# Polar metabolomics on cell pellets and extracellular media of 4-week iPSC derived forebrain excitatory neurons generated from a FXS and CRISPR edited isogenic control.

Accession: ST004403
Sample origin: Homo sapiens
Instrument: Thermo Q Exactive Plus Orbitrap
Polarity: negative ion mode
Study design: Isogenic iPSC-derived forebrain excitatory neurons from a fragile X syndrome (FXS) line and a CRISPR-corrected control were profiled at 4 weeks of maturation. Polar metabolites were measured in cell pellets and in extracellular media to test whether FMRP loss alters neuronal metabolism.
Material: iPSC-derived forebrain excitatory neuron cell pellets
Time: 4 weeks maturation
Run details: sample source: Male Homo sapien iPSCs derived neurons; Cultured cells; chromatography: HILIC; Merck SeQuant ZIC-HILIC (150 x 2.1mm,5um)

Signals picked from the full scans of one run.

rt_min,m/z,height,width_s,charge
13.10,243.100,5.9e5,11,-
13.10,226.073,5.7e5,14,1
13.10,218.068,5.6e5,13,-
13.10,190.062,5.6e5,14,-
13.10,242.105,5.6e5,4,-
13.10,215.093,5.5e5,13,-
13.10,117.045,5.5e5,13,-
13.10,229.084,5.5e5,14,-
13.10,189.041,5.4e5,13,-
13.10,123.030,5.3e5,13,-
13.10,180.077,5.3e5,14,-
13.10,219.088,5.3e5,14,-
13.10,170.046,5.3e5,11,-
13.10,237.089,5.2e5,4,-
13.10,162.030,5.1e5,14,-
13.10,97.003,5.1e5,7,-
13.10,240.089,5.0e5,14,1
13.10,147.055,5.0e5,13,-
13.10,176.082,4.9e5,14,-
13.10,213.078,4.9e5,16,-
13.10,223.074,4.9e5,3,-
13.10,115.014,4.9e5,7,-
13.10,144.019,4.9e5,14,-
13.10,244.084,4.8e5,11,1
13.10,206.068,4.8e5,11,-
13.10,224.094,4.7e5,3,1
13.10,76.003,4.6e5,6,-
13.10,165.041,4.6e5,13,-
13.10,207.088,4.6e5,14,-
13.10,239.105,4.6e5,14,-
13.10,115.029,4.4e5,14,-
13.10,126.030,4.4e5,13,-
13.10,230.068,4.4e5,14,-
13.10,153.030,4.4e5,14,-
13.10,146.046,4.4e5,13,-
13.10,182.056,4.3e5,14,-
13.10,220.084,4.2e5,3,-
13.10,188.093,4.2e5,14,-
13.10,186.067,4.0e5,11,-
13.10,215.068,4.0e5,14,-
13.10,94.040,4.0e5,13,-
13.10,192.077,4.0e5,14,-
13.10,84.019,3.8e5,6,-
13.10,180.041,3.8e5,14,-
13.10,141.020,3.7e5,10,-
13.10,149.082,3.7e5,11,-
13.10,178.073,3.6e5,11,-
13.10,188.046,3.6e5,14,-
13.10,267.100,3.6e5,11,-
13.10,76.987,3.6e5,6,-
13.10,155.045,3.6e5,14,-
13.10,141.030,3.6e5,14,-
13.10,124.014,3.5e5,13,-
13.10,246.100,3.5e5,14,-
13.10,271.095,3.4e5,9,-
13.10,231.089,3.4e5,3,-
13.10,234.099,3.3e5,3,-
13.10,227.105,3.3e5,10,-
13.10,187.073,3.3e5,14,-
13.10,164.057,3.2e5,13,-
13.10,259.095,3.2e5,9,-
13.10,215.057,3.1e5,16,-
13.10,217.084,3.1e5,11,-
13.10,251.105,3.0e5,10,-
13.10,268.096,3.0e5,9,-
13.10,229.073,3.0e5,9,-
13.10,181.072,2.9e5,14,-
13.10,238.073,2.9e5,4,-
13.10,195.067,2.9e5,14,-
13.10,231.100,2.9e5,3,-
13.10,204.077,2.8e5,10,-
13.10,257.116,2.8e5,14,-
13.10,141.066,2.8e5,16,-
13.10,198.042,2.8e5,10,-
13.10,167.045,2.7e5,13,-
13.10,282.111,2.7e5,14,-
13.10,139.014,2.7e5,13,-
13.10,207.052,2.7e5,14,-
13.10,106.044,2.7e5,9,-
13.10,222.078,2.7e5,9,-
13.10,257.079,2.6e5,9,-
13.10,204.052,2.6e5,14,-
13.10,233.068,2.5e5,3,-
13.10,221.068,2.5e5,11,-
13.10,258.100,2.5e5,14,-
13.10,127.014,2.4e5,11,-
13.10,256.084,2.4e5,3,-
13.10,221.104,2.4e5,31,-
13.10,254.105,2.3e5,14,-
13.10,285.111,2.3e5,14,-
13.10,168.077,2.3e5,6,-
13.10,196.072,2.2e5,7,-
13.10,226.085,2.2e5,3,-
13.10,156.031,2.2e5,13,-
13.10,203.068,2.2e5,10,-
13.10,223.083,2.2e5,4,-
13.10,249.089,2.2e5,13,-
13.10,226.110,2.2e5,9,-
13.10,273.111,2.2e5,12,-
13.10,252.100,2.2e5,16,-
13.10,296.127,2.2e5,10,-
13.10,201.041,2.1e5,14,-
13.10,224.058,2.1e5,3,-
13.10,266.116,2.1e5,11,-
13.10,219.052,2.1e5,16,-
13.10,235.084,2.0e5,3,-
13.10,281.116,2.0e5,3,-
13.10,112.003,2.0e5,6,-
13.10,245.079,2.0e5,13,-
13.10,265.085,2.0e5,11,1
13.10,195.051,1.9e5,16,-
13.10,294.111,1.9e5,14,-
13.10,241.121,1.9e5,3,-
13.10,242.068,1.9e5,16,-
13.10,240.100,1.9e5,13,-
13.10,209.068,1.9e5,13,-
13.10,199.098,1.9e5,14,-
13.10,129.029,1.9e5,6,-
13.10,256.095,1.9e5,3,-
13.10,185.154,1.8e5,26,-
13.10,283.095,1.8e5,13,-
13.10,260.079,1.8e5,10,-
13.10,269.080,1.8e5,11,-
13.10,260.116,1.7e5,14,-
13.10,215.076,1.7e5,7,-
13.10,215.105,1.7e5,11,-
13.10,272.116,1.7e5,4,-
13.10,270.111,1.7e5,13,-
13.10,279.100,1.7e5,13,-
13.10,225.078,1.7e5,9,-
13.10,264.101,1.7e5,16,-
13.10,256.121,1.7e5,9,-
13.10,169.061,1.7e5,6,-
13.10,278.116,1.6e5,10,-
13.10,176.093,1.6e5,10,-
13.10,228.053,1.6e5,10,-
13.10,247.095,1.6e5,4,-
13.10,227.094,1.6e5,14,-
13.10,270.100,1.6e5,14,-
13.10,178.025,1.6e5,9,-
13.10,261.111,1.6e5,4,-
13.10,140.034,1.6e5,6,-
13.10,280.096,1.6e5,16,-
13.10,266.105,1.6e5,4,-
13.10,306.111,1.5e5,3,-
13.10,254.080,1.5e5,4,-
13.10,312.122,1.5e5,14,-
13.10,232.120,1.5e5,4,-
13.10,251.069,1.5e5,4,-
13.10,258.111,1.5e5,4,-
13.10,244.120,1.5e5,16,-
13.10,298.106,1.4e5,16,-
13.10,104.034,1.4e5,20,-
13.10,245.116,1.4e5,9,-
13.10,274.095,1.4e5,9,-
13.10,287.127,1.4e5,13,-
13.10,276.101,1.4e5,9,-
13.10,262.095,1.3e5,13,-
13.10,299.127,1.3e5,13,-
13.15,239.069,2.4e5,13,-
13.15,170.072,2.3e5,16,-
13.15,216.052,2.2e5,14,-
13.15,235.074,1.3e5,10,-
13.17,200.094,8.4e5,14,-
13.17,203.057,6.4e5,14,-
13.17,204.089,6.3e5,14,-
13.17,191.093,6.3e5,14,-
13.17,182.047,5.2e5,14,-
13.17,174.041,3.8e5,14,-
13.17,253.084,3.6e5,16,1
13.17,218.104,3.2e5,14,-
13.17,197.058,3.2e5,11,-
13.17,181.051,3.0e5,13,-
13.17,172.070,2.8e5,14,-
13.17,131.043,2.8e5,14,-
13.17,269.116,2.6e5,14,-
13.17,201.089,2.6e5,14,-
13.17,197.083,2.6e5,16,-
13.17,122.071,2.3e5,16,-
13.17,194.057,2.2e5,14,-
13.17,96.044,2.2e5,13,-
13.17,214.109,2.1e5,14,-
13.17,238.085,2.1e5,9,-
13.17,134.054,2.0e5,16,-
13.17,217.109,2.0e5,11,-
13.17,131.060,2.0e5,14,-
13.17,233.104,1.9e5,8,-
13.17,192.089,1.9e5,11,-
13.17,211.062,1.8e5,9,-
13.17,206.057,1.7e5,13,-
13.17,252.089,1.7e5,14,-
13.17,202.062,1.7e5,14,-
13.17,174.049,1.5e5,10,-
13.17,91.012,1.4e5,6,-
13.17,263.105,1.4e5,9,-
13.17,297.111,1.4e5,13,-
13.17,159.056,1.4e5,10,-
13.19,138.030,1.1e6,11,-
13.19,76.987,9.7e5,4,-
13.19,139.050,9.6e5,14,-
13.19,134.071,7.8e5,14,-
13.19,113.034,7.8e5,14,-
13.19,114.018,7.4e5,14,-
13.19,160.062,6.6e5,14,-
13.19,98.035,6.5e5,14,-
13.19,110.043,6.5e5,14,-
13.19,146.054,5.9e5,14,-
13.19,76.003,5.6e5,6,-
13.19,104.024,4.9e5,6,-
13.19,100.003,4.1e5,6,-
13.19,79.029,4.1e5,13,-
13.19,134.046,3.7e5,45,-
13.19,168.041,3.6e5,13,-
13.19,119.035,3.4e5,11,-
13.19,115.050,3.0e5,13,-
13.19,153.066,2.9e5,14,-
13.19,126.019,2.9e5,13,-
13.19,167.057,2.9e5,13,-
13.19,156.041,2.6e5,6,-
13.19,139.061,2.3e5,11,-
13.19,145.040,2.2e5,14,-
13.19,174.030,2.2e5,14,-
13.19,227.069,2.2e5,14,-
13.19,248.079,2.1e5,9,-
13.19,122.043,2.0e5,13,-
13.19,152.082,2.0e5,14,-
13.19,72.008,1.9e5,19,-
13.19,168.077,1.8e5,6,-
13.19,124.059,1.6e5,13,-
13.19,173.065,1.5e5,7,-
13.29,131.090,1.7e5,174,-
13.29,195.085,1.7e5,10,-
13.29,170.996,1.6e5,157,-
13.34,216.928,1.5e5,87,-
13.34,174.946,1.5e5,87,-
13.39,112.936,4.5e5,12,-
13.60,78.958,5.4e5,7,-
13.68,74.992,2.0e5,90,-
13.72,136.051,8.1e5,22,-
13.72,78.958,5.1e5,134,-
13.72,114.018,1.8e5,7,-
13.77,158.943,1.8e5,180,-
14.11,74.992,1.8e5,7,-
14.21,82.040,1.2e6,12,-
14.21,110.035,1.2e6,6,-
14.21,123.055,1.2e6,13,-
14.21,125.035,1.2e6,6,-
14.21,90.008,1.1e6,10,-
14.21,149.046,1.0e6,6,-
14.21,162.066,1.0e6,12,-
14.21,111.019,1.0e6,6,-
14.21,86.023,9.5e5,12,-
14.21,189.078,9.4e5,12,-
14.21,99.019,9.2e5,13,-
14.21,137.035,9.2e5,12,-
14.21,147.067,9.0e5,12,-
14.21,186.078,8.7e5,13,-
14.21,97.039,8.4e5,12,-
14.21,161.046,8.0e5,12,-
14.21,187.062,8.0e5,12,-
14.21,160.051,7.9e5,12,-
14.21,94.003,7.7e5,6,-
14.21,119.024,7.6e5,12,-
14.21,177.077,7.4e5,12,-
14.21,202.073,7.2e5,12,-
14.21,173.046,6.9e5,12,-
14.21,146.035,6.8e5,12,-
14.21,172.062,6.8e5,12,-
14.21,164.046,6.8e5,12,-
14.21,152.046,6.6e5,12,-
14.21,138.066,6.4e5,12,-
14.21,150.030,6.1e5,6,-
14.21,139.050,6.1e5,12,-
14.21,116.024,6.1e5,12,-
14.21,111.055,6.1e5,13,-
14.21,144.056,5.9e5,12,-
14.21,96.008,5.5e5,12,-
14.21,166.061,5.4e5,12,-
14.21,140.046,5.4e5,6,-
14.21,117.019,5.3e5,6,-
14.21,198.078,5.3e5,13,-
14.21,191.057,5.2e5,12,-
14.21,135.030,5.2e5,6,-
14.21,123.019,5.1e5,12,-
14.21,178.061,5.1e5,6,-
14.21,113.034,5.0e5,13,-
14.21,138.030,4.7e5,12,-
14.21,201.078,4.7e5,12,-
14.21,94.029,4.6e5,13,-
14.21,146.071,4.6e5,13,-
14.21,134.071,4.6e5,12,-
14.21,173.082,4.6e5,12,-
14.21,76.003,4.6e5,6,-
14.21,135.055,4.6e5,13,-
14.21,114.018,4.5e5,13,-
14.21,216.089,4.5e5,13,-
14.21,108.055,4.5e5,12,-
14.21,190.073,4.4e5,13,-
14.21,214.073,4.4e5,12,-
14.21,158.046,4.3e5,12,-
14.21,160.062,4.3e5,6,-
14.21,120.019,4.3e5,12,-
14.21,147.030,4.3e5,12,-
14.21,188.057,4.1e5,13,-
14.21,184.062,4.1e5,12,-
14.21,151.050,3.9e5,12,-
14.21,174.067,3.9e5,13,-
14.21,185.082,3.6e5,13,-
14.21,104.024,3.4e5,6,-
14.21,98.035,3.4e5,6,-
14.21,161.082,3.4e5,12,-
14.21,96.055,3.4e5,12,-
14.21,193.072,3.4e5,12,-
14.21,159.030,3.3e5,12,-
14.21,228.089,3.3e5,4,-
14.21,135.067,3.2e5,12,-
14.21,84.019,3.2e5,6,-
14.21,127.050,3.1e5,13,-
14.21,151.062,3.1e5,6,-
14.21,137.046,3.1e5,6,-
14.21,176.046,3.1e5,12,-
14.21,205.073,3.0e5,13,-
14.21,165.077,3.0e5,12,-
14.21,210.078,2.9e5,13,-
14.21,135.019,2.9e5,13,-
14.21,164.082,2.8e5,12,-
14.21,200.094,2.8e5,12,-
14.21,204.089,2.7e5,13,-
14.21,149.035,2.7e5,10,-
14.21,191.093,2.7e5,12,-
14.21,79.029,2.7e5,6,-
14.21,196.062,2.7e5,13,-
14.21,225.089,2.6e5,4,1
14.21,176.057,2.6e5,10,-
14.21,162.030,2.6e5,10,-
14.21,162.078,2.6e5,12,-
14.21,200.057,2.6e5,12,-
14.21,158.035,2.6e5,12,-
14.21,203.093,2.6e5,13,-
14.21,174.078,2.5e5,13,-
14.21,142.040,2.5e5,12,-
14.21,229.084,2.5e5,4,-
14.21,94.040,2.5e5,6,-
14.21,183.067,2.5e5,16,-
14.21,100.003,2.4e5,12,-
14.21,177.041,2.4e5,12,-
14.21,199.073,2.4e5,12,-
14.21,213.089,2.4e5,15,-
14.21,126.030,2.4e5,12,-
14.21,123.030,2.3e5,6,-
14.21,180.077,2.3e5,6,-
14.21,243.100,2.3e5,4,1
14.21,226.073,2.2e5,4,-
14.21,241.084,2.2e5,4,1
14.21,230.105,2.2e5,4,-
14.21,203.057,2.1e5,13,-
14.21,141.030,2.1e5,12,-
14.21,118.004,2.1e5,10,-
14.21,165.041,2.1e5,12,-
14.21,199.062,2.1e5,13,-
14.21,255.100,2.1e5,4,1
14.21,212.094,2.1e5,13,-
14.21,190.062,2.1e5,12,-
14.21,176.082,2.0e5,13,-
14.21,119.060,2.0e5,16,-
14.21,143.035,2.0e5,6,-
14.21,211.073,2.0e5,12,-
14.21,155.035,2.0e5,10,-
14.21,218.068,2.0e5,12,-
14.21,185.046,1.9e5,10,-
14.21,232.084,1.9e5,4,-
14.21,217.073,1.9e5,13,-
14.21,172.051,1.9e5,13,-
14.21,169.051,1.9e5,12,-
14.21,97.003,1.9e5,6,-
14.21,89.013,1.8e5,16,-
14.21,168.041,1.8e5,6,-
14.21,126.019,1.8e5,6,-
14.21,189.041,1.8e5,12,-
14.21,155.045,1.7e5,12,-
14.21,192.077,1.7e5,13,-
14.21,237.089,1.7e5,4,1
14.21,230.068,1.7e5,4,-
14.21,188.094,1.7e5,10,-
14.21,244.084,1.6e5,4,-
14.21,182.056,1.6e5,10,-
14.21,141.066,1.6e5,13,-
14.21,146.046,1.6e5,6,-
14.21,212.057,1.6e5,12,-
14.21,153.030,1.6e5,12,-
14.21,170.046,1.6e5,12,-
14.21,246.100,1.6e5,4,-
14.21,156.056,1.6e5,16,-
14.21,158.071,1.6e5,16,-
14.21,194.057,1.6e5,4,-
14.21,127.014,1.6e5,12,-
14.21,240.089,1.5e5,4,-
14.21,119.035,1.5e5,7,-
14.21,219.088,1.5e5,12,-
14.21,239.105,1.5e5,4,-
